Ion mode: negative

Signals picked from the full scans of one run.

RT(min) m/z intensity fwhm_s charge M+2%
11.77 115.920 4.6e1 81 - -
11.77 137.010 2.9e1 6 - -
11.77 201.802 1.2e1 4 - -
11.78 316.733 1.2e1 3 - -
11.78 177.838 8.1e0 6 - -
11.78 178.844 8.1e0 4 - -
11.79 162.983 5.1e0 4 - -
11.80 164.840 2.1e1 10 - -
11.81 178.864 1.1e1 4 - -
11.81 122.892 6.1e0 4 - -
11.82 178.976 7.1e0 16 - -
11.82 381.233 5.1e0 5 - -
11.83 199.807 4.6e1 5 - -
11.86 206.826 8.1e0 4 - -
11.86 201.800 8.0e0 3 - -
11.86 325.192 6.1e0 4 - -
11.86 485.284 3.0e1 6 - -
11.86 138.868 2.2e1 5 - -
11.86 100.931 1.9e1 14 - -
11.87 136.875 4.2e1 12 - -
11.87 159.867 1.5e1 12 - -
11.88 141.871 1.3e1 8 - -
11.88 134.985 1.0e1 5 - -
11.88 129.866 9.7e0 8 - -
11.88 318.726 9.1e0 5 - -
11.88 487.302 5.1e0 5 - -
11.89 118.994 7.1e0 2 - -
11.90 127.867 1.9e1 5 - -
11.90 161.866 1.5e1 2 - -
11.90 114.933 1.1e1 11 - -
11.90 183.011 9.1e0 7 - -
11.90 173.830 7.4e0 5 - -
11.91 135.900 8.1e0 2 - -
11.91 117.930 2.4e1 9 - -
11.91 140.875 8.1e0 7 - -
11.92 125.873 3.6e1 26 1 64
11.92 164.833 2.1e1 3 - -
11.92 339.191 5.1e0 3 - -
11.93 199.803 3.6e1 8 - -
11.93 153.876 9.6e0 4 - -
